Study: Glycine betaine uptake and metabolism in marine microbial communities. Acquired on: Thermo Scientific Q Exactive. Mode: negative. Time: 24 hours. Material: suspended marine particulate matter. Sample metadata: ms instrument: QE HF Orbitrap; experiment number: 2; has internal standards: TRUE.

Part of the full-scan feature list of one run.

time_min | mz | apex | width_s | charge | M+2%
18.29 | 187.062 | 1.4e5 | 8 | - | -
18.31 | 133.051 | 4.3e5 | 6 | - | -
18.31 | 61.017 | 2.8e5 | 8 | - | -
18.31 | 245.914 | 1.7e5 | 4 | - | -
18.31 | 117.018 | 1.7e5 | 35 | - | -
18.34 | 265.910 | 1.9e5 | 23 | - | -
18.34 | 72.992 | 1.1e5 | 5 | - | -
18.35 | 61.017 | 6.8e5 | 14 | - | -
18.35 | 75.993 | 3.8e5 | 332 | - | -
18.37 | 191.975 | 1.0e5 | 6 | - | -
18.38 | 171.067 | 6.8e5 | 3 | - | -
18.38 | 175.062 | 6.4e5 | 5 | - | -
18.38 | 123.055 | 6.3e5 | 4 | - | -
18.38 | 124.051 | 6.2e5 | 5 | - | -
18.38 | 159.067 | 5.9e5 | 5 | - | -
18.38 | 111.055 | 5.5e5 | 4 | - | -
18.38 | 162.067 | 5.2e5 | 7 | - | -
18.38 | 125.035 | 4.4e5 | 6 | - | -
18.38 | 149.046 | 4.3e5 | 15 | - | -
18.38 | 137.035 | 3.8e5 | 7 | - | -
18.38 | 152.046 | 3.6e5 | 5 | - | -
18.38 | 202.073 | 3.5e5 | 17 | - | -
18.38 | 61.036 | 3.4e5 | 21 | - | -
18.38 | 216.089 | 2.7e5 | 12 | - | -
18.38 | 113.035 | 2.5e5 | 17 | - | -
18.40 | 165.019 | 1.3e5 | 16 | - | -
18.40 | 274.910 | 1.0e5 | 9 | - | -
18.42 | 203.929 | 1.6e5 | 18 | - | -
18.42 | 98.966 | 1.5e5 | 15 | - | -
18.46 | 112.985 | 1.3e5 | 22 | - | -
18.48 | 61.004 | 4.0e5 | 17 | - | -
18.48 | 60.957 | 3.7e5 | 30 | - | -
18.48 | 61.010 | 2.0e5 | 18 | - | -
18.48 | 249.970 | 1.2e5 | 9 | - | -
18.49 | 61.003 | 3.2e5 | 14 | - | -
18.49 | 198.078 | 2.8e5 | 29 | - | -
18.49 | 89.013 | 2.6e5 | 10 | - | -
18.49 | 119.024 | 2.3e5 | 8 | - | -
18.49 | 246.930 | 1.5e5 | 36 | - | -
18.54 | 84.019 | 1.3e5 | 6 | - | -
